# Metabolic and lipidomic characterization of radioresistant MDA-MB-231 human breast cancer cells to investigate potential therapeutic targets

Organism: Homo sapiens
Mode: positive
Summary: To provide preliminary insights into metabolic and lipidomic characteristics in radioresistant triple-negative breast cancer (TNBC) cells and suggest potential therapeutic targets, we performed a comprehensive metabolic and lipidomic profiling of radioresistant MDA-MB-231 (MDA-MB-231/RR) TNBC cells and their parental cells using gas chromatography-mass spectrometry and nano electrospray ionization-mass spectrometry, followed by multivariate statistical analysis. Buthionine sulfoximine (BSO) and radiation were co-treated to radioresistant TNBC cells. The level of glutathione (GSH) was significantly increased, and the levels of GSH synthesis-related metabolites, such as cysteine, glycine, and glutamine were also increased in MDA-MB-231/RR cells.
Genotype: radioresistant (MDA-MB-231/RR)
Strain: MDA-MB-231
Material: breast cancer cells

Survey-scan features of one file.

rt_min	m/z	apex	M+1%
0.01	606.9	2.1e4	-
0.01	640.9	2.2e4	-
0.01	578.6	2.9e4	-
0.01	1009.2	2.8e4	-
0.02	733.6	3.0e4	-
0.03	563.1	2.7e4	-
0.03	796.3	1.9e4	-
0.04	610.8	2.9e4	-
0.04	585.4	3.3e4	-
0.04	507.3	2.9e4	-
0.05	759.9	3.5e4	-
0.05	508.8	2.6e4	-
0.05	593.9	2.1e4	-
0.05	612.8	2.4e4	-
0.05	844.2	2.0e4	-
0.05	770.5	1.9e4	-
0.05	724.4	3.0e4	-
0.05	840.5	2.1e4	-
0.05	744.5	2.1e4	-
0.05	610.9	3.5e4	-
0.05	1035.9	2.9e4	-
0.05	817.4	2.3e4	-
0.05	684.0	2.2e4	-
0.05	814.2	2.1e4	-
0.05	1168.4	1.9e4	-
0.05	786.0	3.5e4	-
0.05	774.4	2.4e4	-
0.05	1034.7	2.2e4	-
0.05	961.1	1.9e4	-
0.06	1169.6	2.3e4	-
0.06	628.6	2.2e4	-
0.06	758.3	2.6e4	-
0.06	586.4	2.2e4	-
0.06	720.7	2.1e4	-
0.06	627.8	2.0e4	-
0.06	932.7	2.7e4	-
0.06	816.3	3.0e4	-
0.06	1036.6	2.5e4	-
0.06	718.4	2.0e4	-
0.07	831.9	2.4e4	-
0.07	1015.0	2.0e4	-
0.07	1071.2	2.0e4	-
0.07	838.9	1.9e4	-
0.07	784.5	3.0e4	-
0.07	799.7	2.9e4	-
0.07	746.4	2.9e4	-
0.07	823.8	2.5e4	-
0.07	834.0	2.3e4	79
0.07	839.5	2.2e4	-
0.07	1008.6	2.2e4	-
0.07	825.1	2.1e4	-
0.07	704.3	2.3e4	-
0.07	584.6	2.3e4	-
0.07	613.2	2.1e4	-
0.07	1037.6	2.1e4	-
0.07	719.8	2.1e4	-
0.07	794.7	1.9e4	-
0.07	1035.9	2.7e4	-
0.07	768.3	2.6e4	-
0.07	679.9	2.5e4	-
0.07	562.9	2.4e4	-
0.07	841.1	2.1e4	-
0.07	790.4	1.9e4	-
0.07	576.0	1.9e4	-
0.07	746.6	3.1e4	-
0.07	579.4	2.6e4	-
0.07	985.1	2.4e4	-
0.07	624.9	2.3e4	-
0.07	616.2	2.2e4	-
0.07	532.5	1.9e4	-
0.07	831.4	1.9e4	-
0.08	563.3	3.2e4	-
0.08	782.5	2.9e4	-
0.08	631.2	2.4e4	-
0.08	721.3	2.1e4	-
0.08	693.2	2.0e4	-
0.08	839.3	1.9e4	-
0.08	833.9	2.5e4	-
0.08	850.6	1.9e4	-
0.08	798.2	1.9e4	-
0.08	763.4	1.9e4	-
0.08	786.0	3.6e4	-
0.08	576.8	2.4e4	-
0.08	630.7	2.3e4	-
0.08	835.4	2.0e4	-
0.08	758.0	2.8e4	-
0.08	684.0	2.7e4	62
0.08	986.4	2.4e4	-
0.09	762.4	2.9e4	-
0.09	799.3	2.7e4	-
0.09	811.2	2.5e4	-
0.09	733.4	2.5e4	-
0.09	628.7	1.9e4	-
0.09	584.4	1.9e4	-
0.09	628.3	1.9e4	-
0.09	816.9	3.0e4	-
0.09	615.0	2.7e4	-
0.09	809.9	2.4e4	-
0.09	838.3	2.3e4	-
0.09	784.0	2.2e4	-
0.09	766.2	1.9e4	-
0.09	840.9	1.9e4	-
0.09	782.6	3.0e4	-
0.09	828.4	2.4e4	-
0.09	768.5	2.3e4	-
0.09	508.6	2.1e4	-
0.09	836.4	2.0e4	-
0.09	596.1	1.9e4	-
0.09	799.3	2.6e4	-
0.09	834.3	2.5e4	-
0.09	744.4	2.3e4	-
0.09	770.5	2.2e4	76
0.09	773.9	2.2e4	-
0.09	985.8	2.0e4	-
0.09	748.3	2.0e4	-
0.10	894.8	2.7e4	-
0.10	796.5	2.7e4	-
0.10	744.4	2.4e4	-
0.10	680.7	2.3e4	-
0.10	1040.2	2.2e4	-
0.10	615.9	2.1e4	-
0.10	632.2	1.9e4	-
0.10	627.9	1.9e4	-
0.10	1010.2	3.6e4	-
0.10	817.7	3.1e4	-
0.10	815.1	3.0e4	-
0.10	1009.8	2.6e4	-
0.10	790.1	2.4e4	-
0.10	1034.9	2.3e4	-
0.10	813.3	2.0e4	-
0.10	837.9	1.9e4	-
0.10	825.5	2.6e4	-
0.10	820.9	2.2e4	-
0.10	832.0	2.2e4	-
0.10	792.4	2.0e4	-
0.10	1168.6	1.9e4	-
0.10	734.6	3.6e4	-
0.10	616.4	2.6e4	-
0.10	642.3	2.0e4	-
0.10	783.4	2.8e4	-
0.10	774.5	2.4e4	-
0.10	822.1	2.3e4	-
0.10	896.8	2.0e4	-
0.11	817.1	2.9e4	-
0.11	1036.7	2.3e4	-
0.11	1056.8	2.0e4	-
0.11	590.3	1.9e4	-
0.11	806.0	2.3e4	-
0.11	537.2	2.0e4	-
0.11	840.6	2.0e4	-
0.11	895.8	2.9e4	-
0.11	718.2	1.9e4	-
0.11	630.9	2.1e4	-
0.11	828.2	2.0e4	-
0.14	626.7	2.1e4	-
0.14	586.4	2.1e4	-
0.14	646.8	2.0e4	-
0.14	933.1	1.9e4	-
0.14	780.3	2.6e4	-
0.14	854.9	2.2e4	-
0.14	613.3	2.0e4	-
0.14	790.4	2.0e4	-
0.14	825.5	1.9e4	63
0.14	611.4	2.3e4	-
0.14	606.9	2.2e4	-
0.14	1034.0	1.9e4	-
0.15	703.4	2.6e4	-
0.15	508.6	2.3e4	-
0.15	1035.3	2.2e4	-
0.15	685.1	2.1e4	-
0.15	776.9	2.0e4	-
0.15	799.9	3.2e4	-
0.15	810.5	2.2e4	-
0.15	607.6	2.1e4	-
0.15	769.4	2.1e4	-
0.15	735.1	1.9e4	-
0.15	822.7	2.4e4	-
0.15	730.5	2.0e4	-
0.15	804.6	3.6e4	-
0.15	578.5	3.4e4	50
0.15	596.1	2.1e4	-
0.15	836.0	1.9e4	-
0.15	833.8	2.6e4	-
0.15	794.5	2.0e4	-
0.15	827.2	2.0e4	-
0.15	735.5	1.9e4	-
0.15	848.1	1.9e4	-
0.16	895.3	2.9e4	-
0.16	623.3	2.9e4	-
0.16	612.9	2.7e4	-
0.16	625.0	2.7e4	-
0.16	615.0	2.6e4	-
0.16	748.5	2.5e4	-
0.16	718.5	2.5e4	-
0.16	811.5	2.3e4	-
0.16	986.1	2.2e4	-
0.16	790.1	2.1e4	-
0.16	1168.2	1.9e4	-
0.16	782.4	3.0e4	79
0.16	832.9	2.5e4	-
0.16	837.5	2.3e4	-
0.16	1036.6	2.1e4	-
0.16	706.5	2.0e4	-
0.16	1058.3	1.9e4	-
0.16	796.2	2.5e4	-
0.16	586.1	2.3e4	-
0.16	628.1	2.2e4	-
0.16	826.6	2.1e4	-
0.16	720.8	2.0e4	-
0.16	606.4	2.0e4	-
0.16	795.3	2.0e4	-
0.16	1041.9	2.0e4	67
0.16	677.1	2.0e4	-
0.16	625.4	2.0e4	-
0.16	838.6	1.9e4	-
0.16	1041.7	1.9e4	-
0.16	1015.5	1.9e4	-
0.16	613.1	2.8e4	-
0.16	640.8	2.2e4	-
0.16	1035.1	2.1e4	-
0.16	641.6	1.9e4	-
0.17	608.5	2.9e4	-
0.17	797.9	2.6e4	-
0.17	785.8	2.5e4	-
0.17	632.8	2.3e4	-
0.17	742.4	2.1e4	-
0.17	1057.3	2.1e4	-
0.17	616.9	1.9e4	-
0.17	818.2	3.4e4	-
0.17	563.0	2.7e4	-
0.17	591.9	2.2e4	-
0.17	826.2	2.1e4	-
0.17	1053.6	2.0e4	-
0.17	632.3	1.9e4	-
0.17	688.1	2.5e4	-
0.17	1038.5	2.0e4	-
0.17	809.3	2.0e4	-
0.17	686.9	1.9e4	-
0.17	532.1	3.1e4	-
0.17	813.2	2.6e4	-
0.17	626.6	2.3e4	-
0.17	832.6	2.1e4	-
0.17	579.6	2.1e4	-
0.17	622.5	2.0e4	-
0.17	704.5	2.7e4	-
0.17	704.7	2.7e4	-
0.17	576.7	2.4e4	-
0.17	606.8	2.3e4	-
0.17	1041.2	2.0e4	-
0.18	806.4	3.1e4	-
0.18	775.3	2.7e4	-
0.18	735.5	2.3e4	-
0.18	808.6	3.0e4	-
0.18	798.3	2.3e4	-
0.18	533.1	1.9e4	-
0.18	596.2	1.9e4	-
0.18	733.5	3.0e4	69
0.18	625.5	2.4e4	-
0.18	590.9	2.2e4	-
0.18	646.4	2.1e4	-
0.18	616.7	1.9e4	-
0.18	895.6	3.5e4	-
0.18	782.6	3.2e4	-
0.18	1031.5	2.2e4	-
0.18	706.4	2.3e4	-
0.19	1014.1	2.7e4	-
0.19	894.9	2.3e4	-
0.19	830.5	2.3e4	-
0.19	775.5	2.9e4	-
0.19	563.2	2.9e4	-
0.19	630.8	2.7e4	-
0.19	822.8	2.6e4	-
0.19	821.5	2.4e4	-
0.19	814.5	2.4e4	-
0.19	830.5	2.3e4	-
0.19	942.4	2.0e4	-
0.19	608.9	3.5e4	-
0.19	611.9	3.1e4	-
0.19	797.1	2.4e4	-
0.19	625.9	2.2e4	-
0.19	647.4	2.1e4	-
0.19	600.9	2.0e4	-
0.19	628.6	2.0e4	-
0.19	806.6	1.9e4	63
0.19	1014.3	3.3e4	-
0.19	718.5	2.6e4	74
0.19	721.3	2.5e4	-
0.19	1035.1	2.3e4	-
0.19	1009.4	3.3e4	-
0.19	789.4	2.9e4	-
0.19	683.9	2.4e4	-
0.19	522.8	2.1e4	-
0.19	836.6	2.1e4	-
0.19	647.5	2.0e4	-
0.19	770.4	2.0e4	70
0.20	586.1	3.5e4	-
0.20	838.5	2.3e4	-
0.20	773.3	2.2e4	-
0.20	744.5	2.2e4	-
0.20	641.2	2.1e4	-
0.20	620.7	1.9e4	-
0.20	808.5	2.6e4	-
0.20	722.4	2.1e4	-
0.20	790.8	2.1e4	64
0.20	537.2	2.0e4	-
0.20	608.6	2.6e4	-
0.20	810.4	2.6e4	-
0.20	1041.6	2.0e4	-
0.20	608.0	2.5e4	-
0.20	685.4	2.1e4	-
0.20	769.4	2.1e4	-
0.20	1038.8	2.0e4	68
0.20	1069.4	2.0e4	96
0.20	824.7	2.9e4	-
0.20	814.6	2.8e4	-
0.20	784.9	2.8e4	-
0.20	640.2	2.4e4	-
0.20	809.4	2.4e4	-
0.20	631.9	2.1e4	-
0.20	1097.9	2.0e4	-
0.21	835.0	2.4e4	-
0.21	782.8	2.3e4	-
0.21	842.6	2.3e4	-
0.21	732.2	2.3e4	-
0.21	880.7	2.2e4	-
0.21	523.2	2.1e4	-
0.21	1055.7	1.9e4	-
0.21	1056.0	1.9e4	-
0.21	817.3	3.1e4	-
0.21	537.2	2.6e4	-
0.21	985.2	2.1e4	-
0.21	835.3	2.1e4	-
0.21	687.4	2.1e4	-
0.21	838.1	2.1e4	-
0.21	614.1	2.0e4	-
0.21	768.4	3.6e4	-
0.21	532.2	3.0e4	-
0.21	586.9	2.5e4	-
0.21	932.8	2.4e4	-
0.21	685.8	2.1e4	-
0.21	805.4	2.4e4	-
0.21	646.6	2.1e4	-
0.21	630.2	2.0e4	-
0.21	792.5	2.0e4	-
0.21	1059.0	2.0e4	-
0.21	1009.2	3.0e4	-
0.21	933.6	2.4e4	63
0.21	896.7	2.3e4	78
0.21	725.5	2.2e4	-
0.21	791.2	2.2e4	-
0.21	1015.1	1.9e4	-
0.21	984.8	1.9e4	-
0.22	1036.6	2.3e4	-
0.22	606.8	2.1e4	-
0.22	805.7	2.0e4	-
0.22	707.4	1.9e4	-
0.22	1042.3	2.3e4	-
0.22	1156.8	2.2e4	-
0.22	1035.8	3.1e4	-
0.22	895.4	3.0e4	-
0.22	608.4	3.5e4	-
0.22	609.9	2.8e4	-
0.22	721.0	2.5e4	-
0.22	611.8	2.5e4	-
0.22	734.7	2.5e4	65
0.22	725.2	1.9e4	-
0.23	784.4	2.8e4	-
0.23	563.3	2.8e4	-
0.23	759.3	2.7e4	-
0.23	687.5	2.0e4	-
0.23	1058.6	2.0e4	-
0.23	730.4	2.0e4	-
0.23	824.9	2.8e4	-
0.23	813.3	1.9e4	-
0.23	833.4	2.6e4	-
0.23	766.4	2.2e4	-
0.23	612.8	2.3e4	-
0.24	986.5	2.5e4	48
0.24	770.4	2.1e4	-
0.24	806.4	2.8e4	-
0.24	718.4	2.3e4	-
0.24	1034.2	2.1e4	-
0.24	748.7	2.0e4	-
0.24	776.4	1.9e4	-
0.24	832.8	3.5e4	-
0.24	746.4	3.5e4	-
0.24	796.5	2.8e4	-
0.24	758.1	2.8e4	-
0.24	839.2	2.3e4	83
0.24	703.2	2.2e4	-
0.24	821.8	2.0e4	-
0.24	632.4	2.0e4	-
0.24	838.2	1.9e4	-
0.24	630.5	2.5e4	-
0.24	832.6	2.3e4	-
0.24	641.2	2.3e4	-
0.24	622.6	2.1e4	-
0.24	775.0	2.7e4	-
0.24	1168.4	2.4e4	-
0.24	628.6	2.3e4	-
